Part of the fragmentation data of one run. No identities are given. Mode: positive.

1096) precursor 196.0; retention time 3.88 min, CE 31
质荷比, 相对强度
149.3, 116
150.1, 1000
163.3, 139
164.0, 576

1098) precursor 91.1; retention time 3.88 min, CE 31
质荷比, 相对强度
58.2, 48
59.2, 445
61.1, 168
62.2, 187
63.2, 53
65.0, 48
72.1, 638
73.1, 1000
74.2, 453
91.2, 125

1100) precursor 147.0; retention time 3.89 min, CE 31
质荷比, 相对强度
85.2, 454
86.1, 1000
100.2, 208
101.0, 222
115.1, 269
118.1, 217
119.1, 163
128.0, 626
129.0, 398
130.1, 142

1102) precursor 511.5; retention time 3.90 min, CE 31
质荷比, 相对强度
221.1, 75
229.7, 102
251.7, 126
273.5, 147
295.6, 127
317.5, 76
458.8, 81
480.7, 75
494.3, 1000
502.7, 124

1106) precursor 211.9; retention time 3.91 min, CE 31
质荷比, 相对强度
149.1, 692
151.2, 143
165.2, 156
166.1, 238
175.1, 173
179.1, 321
183.0, 280
193.1, 1000
194.1, 514
195.1, 224

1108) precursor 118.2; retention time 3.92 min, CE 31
质荷比, 相对强度
72.1, 1000

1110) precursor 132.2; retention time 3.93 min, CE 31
质荷比, 相对强度
86.1, 1000
114.1, 26

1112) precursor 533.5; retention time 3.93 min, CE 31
质荷比, 相对强度
221.2, 99
229.6, 142
243.1, 75
251.6, 181
273.6, 172
295.6, 111
480.7, 128
502.8, 144
516.2, 1000
524.8, 85

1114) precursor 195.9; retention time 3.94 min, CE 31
质荷比, 相对强度
134.2, 24
135.2, 23
149.3, 24
150.1, 57
163.2, 208
164.0, 1000
177.1, 53
178.1, 70
179.1, 23

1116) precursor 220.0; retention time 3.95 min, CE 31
质荷比, 相对强度
126.1, 55
173.0, 44
175.1, 33
187.1, 48
188.1, 36
191.1, 40
201.1, 149
202.3, 453
203.1, 1000
205.1, 42

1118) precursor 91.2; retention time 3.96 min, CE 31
质荷比, 相对强度
59.1, 689
62.6, 226
63.2, 152
72.2, 1000
73.1, 444
74.0, 136
90.8, 314

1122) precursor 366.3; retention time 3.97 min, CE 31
质荷比, 相对强度
264.2, 98
292.2, 50
293.3, 68
305.3, 49
320.3, 1000
321.3, 199
322.3, 69

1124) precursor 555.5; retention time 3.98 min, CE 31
质荷比, 相对强度
221.2, 163
229.6, 194
251.4, 230
273.8, 181
295.5, 164
317.5, 101
502.9, 199
524.9, 245
538.2, 1000
538.8, 216

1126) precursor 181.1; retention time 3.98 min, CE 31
质荷比, 相对强度
132.3, 46
133.1, 628
134.1, 1000
135.1, 216
149.0, 472
162.0, 41
163.1, 98

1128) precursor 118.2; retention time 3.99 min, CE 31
质荷比, 相对强度
72.1, 1000
91.1, 30

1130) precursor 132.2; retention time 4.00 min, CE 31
质荷比, 相对强度
86.1, 1000
114.1, 21

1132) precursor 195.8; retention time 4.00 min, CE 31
质荷比, 相对强度
134.1, 41
135.2, 37
149.0, 25
150.2, 36
151.1, 37
163.2, 234
164.0, 1000
177.1, 102
178.0, 94
179.1, 25

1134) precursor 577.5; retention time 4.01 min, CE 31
质荷比, 相对强度
221.1, 125
229.6, 158
251.5, 177
265.1, 99
273.7, 194
295.3, 180
317.6, 83
524.8, 206
546.9, 223
560.2, 1000

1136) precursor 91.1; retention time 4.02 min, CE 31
质荷比, 相对强度
59.2, 365
61.2, 55
62.5, 219
63.2, 35
72.1, 1000
73.2, 276
74.4, 64

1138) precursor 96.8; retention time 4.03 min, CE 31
质荷比, 相对强度
55.1, 678
64.2, 43
68.2, 38
69.1, 767
79.1, 1000

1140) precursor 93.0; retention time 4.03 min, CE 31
质荷比, 相对强度
57.2, 105
65.2, 161
75.0, 679
77.3, 1000

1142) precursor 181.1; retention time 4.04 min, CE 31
质荷比, 相对强度
133.1, 628
134.1, 1000
135.1, 218
149.0, 375
161.0, 23
162.1, 37
163.1, 68

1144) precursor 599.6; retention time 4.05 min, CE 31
质荷比, 相对强度
221.1, 237
229.7, 226
251.7, 278
273.6, 247
295.5, 254
537.8, 183
546.7, 190
568.9, 313
582.1, 1000
582.8, 439

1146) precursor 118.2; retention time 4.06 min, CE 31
质荷比, 相对强度
72.1, 1000

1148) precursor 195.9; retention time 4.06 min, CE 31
质荷比, 相对强度
134.2, 1000
135.1, 538
136.2, 79
163.9, 551

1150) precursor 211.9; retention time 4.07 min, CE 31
质荷比, 相对强度
119.1, 40
149.0, 100
151.1, 86
160.1, 41
165.1, 40
175.1, 40
179.0, 65
193.1, 256
194.3, 197
195.1, 1000

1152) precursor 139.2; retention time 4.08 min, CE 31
质荷比, 相对强度
69.1, 1000
83.2, 109
93.2, 23
95.1, 66
97.1, 42
107.1, 47
121.1, 397
122.1, 28
139.2, 58

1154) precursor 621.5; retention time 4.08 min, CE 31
质荷比, 相对强度
221.1, 227
229.5, 203
251.5, 267
265.0, 134
273.6, 238
295.5, 135
339.4, 123
568.9, 251
590.8, 215
604.4, 1000

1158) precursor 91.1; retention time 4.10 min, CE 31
质荷比, 相对强度
59.2, 1000
60.1, 81
60.8, 86
62.9, 98
72.7, 938
73.4, 122
74.1, 154

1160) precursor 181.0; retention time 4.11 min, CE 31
质荷比, 相对强度
132.3, 39
133.1, 656
134.1, 1000
135.1, 221
149.0, 323
161.2, 26
162.1, 38
163.1, 83

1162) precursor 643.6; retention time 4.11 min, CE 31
质荷比, 相对强度
221.1, 318
229.7, 282
251.6, 320
265.0, 169
273.8, 203
295.6, 199
590.7, 323
612.9, 390
625.8, 270
626.4, 1000

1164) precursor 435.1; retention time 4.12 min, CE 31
质荷比, 相对强度
423.6, 1000
424.4, 32

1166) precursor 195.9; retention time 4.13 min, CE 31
质荷比, 相对强度
134.2, 206
135.1, 101
163.9, 1000
177.1, 57
178.0, 50

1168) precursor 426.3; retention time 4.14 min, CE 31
质荷比, 相对强度
306.2, 21
324.2, 80
365.3, 38
380.3, 1000
381.3, 210
382.3, 143
383.3, 33

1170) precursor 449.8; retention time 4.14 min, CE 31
质荷比, 相对强度
404.3, 24
438.3, 1000

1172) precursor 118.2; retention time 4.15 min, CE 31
质荷比, 相对强度
72.1, 1000

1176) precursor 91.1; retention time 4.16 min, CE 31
质荷比, 相对强度
58.3, 28
59.1, 414
61.3, 253
62.5, 151
63.1, 146
72.1, 1000
73.1, 459
74.1, 32

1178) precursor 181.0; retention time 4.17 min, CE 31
质荷比, 相对强度
132.1, 29
133.2, 674
134.1, 1000
135.2, 193
149.0, 334
160.9, 26
162.0, 42
163.1, 76

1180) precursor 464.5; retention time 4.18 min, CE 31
质荷比, 相对强度
349.8, 20
446.2, 20
447.2, 31
453.0, 1000

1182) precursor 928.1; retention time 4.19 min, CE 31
质荷比, 相对强度
501.2, 59
557.8, 69
768.8, 77
806.2, 43
825.4, 317
840.3, 43
846.3, 101
878.1, 144
884.1, 1000
911.5, 56

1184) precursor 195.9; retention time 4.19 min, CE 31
质荷比, 相对强度
134.2, 33
135.1, 24
151.1, 23
163.9, 1000
167.1, 29
177.1, 43
178.1, 68

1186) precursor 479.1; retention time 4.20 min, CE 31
质荷比, 相对强度
221.1, 21
320.5, 28
461.4, 21
467.6, 1000

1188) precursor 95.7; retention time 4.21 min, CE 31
质荷比, 相对强度
63.2, 429
67.2, 927
68.0, 1000
80.9, 136
83.1, 164

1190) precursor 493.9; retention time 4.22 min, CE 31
质荷比, 相对强度
251.5, 21
273.6, 24
320.3, 24
335.2, 21
364.4, 25
482.3, 1000

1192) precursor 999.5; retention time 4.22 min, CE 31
质荷比, 相对强度
870.6, 48
875.8, 95
911.9, 50
917.9, 123
932.5, 561
934.6, 92
949.6, 197
955.5, 1000
956.5, 72
981.6, 49

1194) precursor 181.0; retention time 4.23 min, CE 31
质荷比, 相对强度
132.2, 35
133.2, 676
134.1, 1000
135.2, 226
149.0, 319
161.1, 22
162.0, 43
163.1, 80

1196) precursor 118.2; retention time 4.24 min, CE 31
质荷比, 相对强度
72.1, 1000

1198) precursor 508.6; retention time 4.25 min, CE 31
质荷比, 相对强度
221.2, 24
229.5, 29
251.6, 39
265.0, 21
305.9, 33
320.6, 35
335.3, 34
349.8, 37
473.3, 21
497.0, 1000

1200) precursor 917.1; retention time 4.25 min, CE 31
质荷比, 相对强度
775.2, 78
831.8, 31
851.9, 38
856.3, 66
876.6, 105
881.1, 479
883.4, 40
884.0, 302
887.5, 1000
902.9, 73

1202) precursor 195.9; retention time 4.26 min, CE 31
质荷比, 相对强度
134.2, 39
135.2, 42
149.1, 36
151.1, 60
163.2, 222
164.0, 1000
167.1, 66
177.1, 122
178.1, 157
179.1, 427

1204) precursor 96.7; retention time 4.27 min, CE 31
质荷比, 相对强度
55.1, 572
68.1, 25
69.2, 688
79.1, 1000

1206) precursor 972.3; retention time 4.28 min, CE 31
质荷比, 相对强度
889.8, 491
890.7, 490
926.1, 447
927.4, 1000
928.3, 676
947.9, 361
950.6, 367
954.0, 683
955.0, 605
956.9, 472

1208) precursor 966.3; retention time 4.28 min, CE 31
质荷比, 相对强度
501.3, 49
557.7, 40
806.5, 35
826.4, 100
883.0, 520
884.8, 163
916.6, 305
922.5, 1000
934.5, 76
935.8, 40

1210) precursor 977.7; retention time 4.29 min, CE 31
质荷比, 相对强度
883.5, 306
894.4, 300
910.7, 286
918.8, 296
932.5, 1000
935.6, 478
957.8, 336
959.3, 323
961.6, 283
963.5, 296

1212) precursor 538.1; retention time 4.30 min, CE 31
质荷比, 相对强度
221.2, 45
229.6, 44
251.7, 59
273.6, 46
305.9, 47
320.6, 58
335.1, 50
349.8, 55
517.4, 53
526.4, 1000

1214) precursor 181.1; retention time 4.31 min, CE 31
质荷比, 相对强度
107.0, 23
123.1, 21
132.2, 30
133.1, 627
134.2, 1000
135.1, 322
148.9, 327
161.0, 22
162.0, 41
163.1, 160

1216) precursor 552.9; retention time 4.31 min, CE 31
质荷比, 相对强度
221.1, 71
251.7, 71
273.6, 63
295.7, 55
306.0, 53
320.6, 60
335.2, 85
364.4, 58
517.4, 52
541.1, 1000

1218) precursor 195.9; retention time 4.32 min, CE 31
质荷比, 相对强度
133.0, 23
149.1, 27
150.2, 26
151.1, 44
163.3, 176
164.1, 1000
167.1, 35
177.1, 73
178.0, 103
179.1, 36

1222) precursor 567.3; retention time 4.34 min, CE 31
质荷比, 相对强度
221.2, 72
251.7, 75
273.5, 85
291.2, 64
317.6, 67
320.5, 81
335.2, 92
349.9, 72
546.9, 85
555.7, 1000

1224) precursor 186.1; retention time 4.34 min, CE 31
质荷比, 相对强度
110.0, 843
139.2, 229
149.1, 99
153.1, 203
154.0, 163
157.0, 249
167.0, 1000
168.2, 294
169.0, 563
170.1, 112

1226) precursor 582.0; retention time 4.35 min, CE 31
质荷比, 相对强度
229.6, 105
251.5, 87
273.5, 118
295.5, 78
320.4, 96
335.2, 161
540.9, 90
546.6, 91
561.4, 111
570.4, 1000

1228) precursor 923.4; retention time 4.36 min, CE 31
质荷比, 相对强度
801.4, 134
828.9, 127
840.5, 480
868.7, 134
877.7, 125
878.4, 1000
879.5, 144
900.8, 119
904.4, 107
910.0, 148

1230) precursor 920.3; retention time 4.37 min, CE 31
质荷比, 相对强度
787.5, 1000
813.8, 586
815.7, 391
835.4, 418
859.1, 476
863.9, 391
874.9, 487
875.9, 394
908.0, 829
909.0, 462

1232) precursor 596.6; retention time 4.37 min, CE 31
质荷比, 相对强度
221.1, 109
229.7, 112
251.7, 122
273.7, 113
305.9, 101
320.6, 94
335.4, 107
555.5, 92
561.6, 130
585.2, 1000

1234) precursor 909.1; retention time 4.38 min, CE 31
质荷比, 相对强度
507.1, 61
542.5, 69
563.9, 73
790.8, 365
827.3, 67
841.6, 67
842.7, 58
859.0, 195
864.9, 1000
889.9, 107

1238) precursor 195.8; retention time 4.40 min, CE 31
质荷比, 相对强度
151.1, 39
163.9, 1000
167.1, 38
177.1, 49
178.1, 71
179.0, 22

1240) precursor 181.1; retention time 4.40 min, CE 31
质荷比, 相对强度
133.1, 680
134.1, 1000
135.1, 253
149.0, 512
161.0, 26
162.0, 45
163.1, 112

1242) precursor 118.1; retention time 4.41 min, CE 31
质荷比, 相对强度
57.1, 26
72.1, 1000
85.1, 32
100.1, 24

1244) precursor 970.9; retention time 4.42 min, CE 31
质荷比, 相对强度
888.4, 62
889.3, 126
890.0, 565
920.0, 60
920.9, 165
921.6, 63
927.0, 1000
934.4, 75
938.2, 62
952.5, 50

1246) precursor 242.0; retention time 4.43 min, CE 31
质荷比, 相对强度
225.1, 1000

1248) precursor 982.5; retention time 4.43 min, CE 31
质荷比, 相对强度
804.1, 447
891.7, 669
922.9, 760
937.4, 1000
941.9, 639
945.7, 441
963.7, 662
968.0, 704
971.2, 497
980.6, 460

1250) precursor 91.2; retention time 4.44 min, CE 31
质荷比, 相对强度
59.1, 1000
60.5, 142
62.1, 337
63.0, 355
72.1, 294
73.0, 325
74.2, 371
91.1, 203

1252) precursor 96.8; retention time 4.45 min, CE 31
质荷比, 相对强度
55.2, 878
67.8, 30
69.2, 1000
79.1, 457
97.2, 106

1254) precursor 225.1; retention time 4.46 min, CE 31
质荷比, 相对强度
119.1, 60
133.1, 1000
134.1, 94
161.1, 422
162.2, 54
165.1, 96
174.1, 218
189.1, 51
207.1, 498
208.1, 72

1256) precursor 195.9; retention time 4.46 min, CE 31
质荷比, 相对强度
89.0, 63
105.2, 73
133.1, 68
149.0, 83
151.1, 1000
163.1, 219
164.1, 74
167.2, 116
177.1, 179
178.1, 154

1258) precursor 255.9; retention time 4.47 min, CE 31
质荷比, 相对强度
211.1, 154
212.9, 189
219.2, 136
223.1, 370
225.1, 236
227.1, 263
237.1, 1000
238.0, 155
240.7, 184
256.2, 152

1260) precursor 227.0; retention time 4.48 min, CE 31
质荷比, 相对强度
133.1, 849
134.2, 1000
161.1, 259
162.1, 511
166.1, 103
174.2, 130
175.2, 262
195.1, 73
208.0, 753
209.1, 760

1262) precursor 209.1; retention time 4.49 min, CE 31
质荷比, 相对强度
133.2, 138
134.1, 1000
135.1, 241

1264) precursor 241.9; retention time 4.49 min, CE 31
质荷比, 相对强度
225.1, 1000

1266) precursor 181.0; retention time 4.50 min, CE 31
质荷比, 相对强度
132.1, 30
133.2, 647
134.1, 1000
135.1, 236
149.1, 148
161.1, 22
162.0, 34
163.2, 55

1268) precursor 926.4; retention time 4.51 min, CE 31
质荷比, 相对强度
627.5, 782
841.4, 923
848.0, 898
849.6, 726
859.8, 835
868.6, 745
880.3, 1000
891.8, 836
907.4, 775
912.0, 894

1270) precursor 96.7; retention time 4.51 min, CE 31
质荷比, 相对强度
55.1, 1000
69.0, 676
79.1, 631

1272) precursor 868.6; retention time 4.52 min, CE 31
质荷比, 相对强度
752.4, 481
781.0, 318
795.5, 707
802.4, 348
810.4, 499
834.8, 371
846.7, 454
850.2, 512
851.4, 364
853.1, 1000

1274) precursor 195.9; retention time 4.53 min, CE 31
质荷比, 相对强度
133.2, 34
149.2, 28
150.3, 24
151.1, 164
163.2, 198
164.1, 1000
167.2, 66
177.1, 89
178.1, 115
179.1, 38

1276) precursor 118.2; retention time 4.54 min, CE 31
质荷比, 相对强度
72.1, 1000

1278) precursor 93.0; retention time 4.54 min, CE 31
质荷比, 相对强度
57.1, 552
61.1, 1000
72.1, 349
74.3, 616
75.2, 587
77.1, 344
93.2, 559

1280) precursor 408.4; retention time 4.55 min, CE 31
质荷比, 相对强度
173.1, 249
253.1, 84
288.2, 147
306.2, 386
307.2, 76
316.2, 145
334.1, 95
345.3, 74
362.2, 1000
363.2, 197

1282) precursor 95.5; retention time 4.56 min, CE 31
质荷比, 相对强度
63.1, 199
67.2, 1000
69.0, 188
95.2, 74

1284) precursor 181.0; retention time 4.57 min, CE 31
质荷比, 相对强度
132.4, 60
133.1, 620
134.1, 1000
135.1, 203
149.0, 405
162.1, 34
163.1, 70

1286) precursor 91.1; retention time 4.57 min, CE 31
质荷比, 相对强度
58.0, 72
59.2, 788
61.7, 164
62.7, 125
72.0, 1000
73.0, 595
74.1, 64
91.3, 99

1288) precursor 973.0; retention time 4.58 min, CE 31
质荷比, 相对强度
843.4, 203
922.3, 237
937.5, 261
939.4, 234
943.2, 1000
950.0, 200
954.1, 266
955.6, 372
957.5, 358
960.6, 290

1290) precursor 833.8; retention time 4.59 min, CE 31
质荷比, 相对强度
276.3, 245
483.1, 308
617.8, 259
668.3, 264
735.8, 273
785.7, 312
789.7, 891
815.3, 1000
816.6, 521
833.5, 252

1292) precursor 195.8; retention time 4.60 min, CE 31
质荷比, 相对强度
149.1, 24
151.0, 80
163.2, 134
164.0, 1000
167.1, 22
177.1, 74
178.0, 87

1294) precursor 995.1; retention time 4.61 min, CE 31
质荷比, 相对强度
675.1, 350
811.9, 277
921.5, 296
949.7, 348
967.4, 356
970.2, 366
975.7, 1000
976.7, 958
977.6, 589
982.3, 307

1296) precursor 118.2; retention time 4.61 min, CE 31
质荷比, 相对强度
72.1, 1000

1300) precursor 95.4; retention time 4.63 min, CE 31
质荷比, 相对强度
63.1, 102
67.2, 1000
77.1, 210
95.2, 454

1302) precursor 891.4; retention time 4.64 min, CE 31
质荷比, 相对强度
762.4, 400
841.4, 447
847.4, 393
855.6, 322
862.4, 295
864.5, 313
872.3, 1000
873.3, 425
874.1, 423
881.3, 373

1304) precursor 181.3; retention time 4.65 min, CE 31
质荷比, 相对强度
132.1, 27
133.1, 583
134.1, 1000
135.1, 344
136.1, 39
149.0, 274
162.0, 34
163.1, 71

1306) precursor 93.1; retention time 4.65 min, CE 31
质荷比, 相对强度
61.2, 1000
75.1, 795
76.1, 387
77.2, 127

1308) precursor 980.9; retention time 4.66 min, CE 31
质荷比, 相对强度
417.3, 316
935.5, 623
936.3, 512
944.5, 573
949.8, 410
953.5, 552
961.2, 856
962.5, 1000
963.5, 904
970.6, 351

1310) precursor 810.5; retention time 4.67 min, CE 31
质荷比, 相对强度
608.4, 252
665.6, 315
694.2, 352
707.4, 381
740.1, 333
781.5, 626
788.6, 387
791.3, 1000
792.4, 610
797.0, 351

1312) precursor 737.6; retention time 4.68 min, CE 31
质荷比, 相对强度
623.3, 329
624.4, 252
691.0, 208
693.5, 410
702.9, 320
709.4, 516
718.2, 799
719.3, 1000
720.3, 874
721.1, 202

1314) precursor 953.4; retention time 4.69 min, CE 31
质荷比, 相对强度
619.4, 462
744.1, 442
914.8, 498
924.4, 1000
927.0, 439
933.9, 661
934.6, 849
935.6, 575
936.4, 570
937.7, 423

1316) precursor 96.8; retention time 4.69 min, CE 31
质荷比, 相对强度
55.1, 679
67.0, 45
68.0, 63
69.2, 1000
70.3, 26
79.2, 490
97.1, 122

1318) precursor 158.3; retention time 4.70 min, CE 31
质荷比, 相对强度
57.1, 32
102.1, 1000
103.2, 52
116.1, 53
158.2, 26

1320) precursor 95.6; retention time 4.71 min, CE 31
质荷比, 相对强度
63.2, 417
67.1, 1000
68.1, 146
80.0, 590

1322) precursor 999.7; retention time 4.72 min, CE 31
质荷比, 相对强度
870.5, 454
922.5, 379
949.7, 698
954.8, 461
963.0, 710
963.8, 399
969.0, 588
981.0, 923
981.7, 919
982.5, 1000

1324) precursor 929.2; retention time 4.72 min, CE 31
质荷比, 相对强度
601.2, 372
800.4, 277
814.8, 298
835.1, 336
881.4, 292
899.6, 424
909.3, 629
910.4, 881
911.5, 1000
912.7, 731

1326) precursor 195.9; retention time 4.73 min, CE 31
质荷比, 相对强度
149.1, 29
151.1, 67
163.2, 199
164.0, 1000
167.1, 27
177.0, 70
178.1, 72

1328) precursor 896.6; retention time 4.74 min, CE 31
质荷比, 相对强度
639.5, 192
677.5, 144
838.4, 182
850.6, 147
852.3, 143
867.7, 149
868.6, 203
877.9, 1000
878.7, 264
879.5, 766

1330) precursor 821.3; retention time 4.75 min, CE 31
质荷比, 相对强度
328.4, 538
594.3, 384
600.5, 348
707.4, 356
776.2, 314
802.5, 423
803.4, 499
804.5, 1000
805.5, 388
808.6, 401

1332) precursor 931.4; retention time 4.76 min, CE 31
质荷比, 相对强度
654.0, 257
815.5, 250
816.4, 296
887.5, 296
903.4, 368
912.2, 1000
913.2, 557
913.8, 398
914.6, 342
915.6, 331

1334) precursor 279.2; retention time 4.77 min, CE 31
质荷比, 相对强度
201.0, 1000
202.1, 107
219.1, 36
279.1, 75

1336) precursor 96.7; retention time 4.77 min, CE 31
质荷比, 相对强度
51.2, 24
55.0, 1000
67.1, 24
69.1, 618
79.1, 477

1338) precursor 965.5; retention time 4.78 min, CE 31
质荷比, 相对强度
469.8, 229
769.4, 321
783.7, 249
921.7, 397
929.0, 437
946.3, 1000
948.5, 280
950.0, 768
952.9, 270
955.5, 293

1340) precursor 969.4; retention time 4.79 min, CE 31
质荷比, 相对强度
744.0, 244
795.6, 230
892.9, 225
918.7, 359
949.0, 412
950.0, 356
950.7, 1000
951.4, 504
952.5, 262
953.9, 297

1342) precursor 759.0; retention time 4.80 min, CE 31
质荷比, 相对强度
644.3, 506
662.5, 726
693.1, 391
714.1, 505
716.4, 298
730.3, 318
739.3, 889
740.4, 634
741.2, 1000
742.4, 308

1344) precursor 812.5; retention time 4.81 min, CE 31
质荷比, 相对强度
691.0, 338
725.4, 352
728.5, 375
732.2, 471
743.2, 366
766.5, 388
784.5, 580
794.2, 1000
795.3, 785
796.5, 343

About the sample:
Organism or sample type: Rattus norvegicus
Mass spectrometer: Thermo Q Exactive Orbitrap
Run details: material: brain tissue; method: positive mode, reversed phase C18-PFP; chromatography: Reversed phase; ACE Excel 2 C18-PFP (100 x 2.1mm, 2um)
Study: Cocaine administration and withdrawal
